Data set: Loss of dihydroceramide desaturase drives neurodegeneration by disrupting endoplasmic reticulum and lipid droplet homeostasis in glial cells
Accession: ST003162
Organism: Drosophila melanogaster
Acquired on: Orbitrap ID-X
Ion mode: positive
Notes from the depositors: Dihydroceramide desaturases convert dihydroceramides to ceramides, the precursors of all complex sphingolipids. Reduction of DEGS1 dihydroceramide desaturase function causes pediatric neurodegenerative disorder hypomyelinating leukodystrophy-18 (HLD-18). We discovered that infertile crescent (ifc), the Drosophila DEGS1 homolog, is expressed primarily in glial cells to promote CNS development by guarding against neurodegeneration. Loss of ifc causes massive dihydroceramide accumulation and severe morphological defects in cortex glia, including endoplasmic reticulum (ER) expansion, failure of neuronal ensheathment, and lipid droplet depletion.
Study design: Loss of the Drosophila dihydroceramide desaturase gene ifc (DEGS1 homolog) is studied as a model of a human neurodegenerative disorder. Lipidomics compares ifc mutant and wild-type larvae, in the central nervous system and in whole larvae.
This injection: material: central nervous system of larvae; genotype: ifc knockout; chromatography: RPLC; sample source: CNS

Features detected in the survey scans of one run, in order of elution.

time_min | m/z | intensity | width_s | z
15.12 | 573.488 | 1.6e5 | 6 | 1
15.12 | 1428.005 | 1.1e5 | 4 | 1
15.12 | 752.462 | 4.5e4 | 5 | -
15.12 | 798.459 | 4.4e4 | 5 | 1
15.13 | 654.530 | 2.1e5 | 5 | 1
15.13 | 717.516 | 1.5e5 | 6 | -
15.13 | 815.627 | 1.2e5 | 6 | 1
15.13 | 682.562 | 1.2e5 | 5 | 1
15.13 | 802.615 | 6.8e4 | 5 | -
15.13 | 759.565 | 6.5e4 | 5 | -
15.13 | 978.398 | 6.4e4 | 8 | -
15.13 | 225.207 | 6.3e4 | 23 | -
15.13 | 935.438 | 6.0e4 | 7 | 1
15.13 | 957.419 | 5.0e4 | 7 | -
15.13 | 1450.990 | 4.7e4 | 4 | 1
15.13 | 826.458 | 4.3e4 | 6 | 1
15.13 | 844.451 | 4.2e4 | 7 | 1
15.13 | 1088.416 | 4.1e4 | 7 | 1
15.13 | 972.384 | 4.1e4 | 6 | 1
15.18 | 770.569 | 2.3e5 | 7 | 1
15.18 | 645.476 | 5.2e4 | 8 | 2
15.18 | 553.895 | 4.2e4 | 6 | -
15.23 | 928.560 | 2.4e5 | 6 | 1
15.23 | 942.576 | 7.3e4 | 6 | -
15.23 | 743.240 | 4.3e4 | 4 | 1
15.23 | 914.545 | 5.3e4 | 5 | 1
15.24 | 702.507 | 2.9e5 | 11 | 1
15.24 | 886.513 | 2.4e5 | 7 | 1
15.24 | 858.482 | 1.4e5 | 8 | 1
15.24 | 724.489 | 4.7e4 | 4 | 1
15.24 | 716.229 | 2.9e5 | 5 | 1
15.24 | 744.260 | 7.0e4 | 5 | 1
15.24 | 648.496 | 5.8e4 | 7 | 1
15.24 | 785.489 | 5.1e4 | 10 | -
15.24 | 943.578 | 5.1e4 | 5 | 1
15.24 | 858.666 | 4.4e4 | 5 | 1
15.25 | 739.525 | 1.7e5 | 5 | -
15.25 | 649.528 | 1.3e5 | 11 | -
15.25 | 960.450 | 5.0e4 | 8 | 1
15.25 | 810.574 | 3.9e4 | 5 | 1
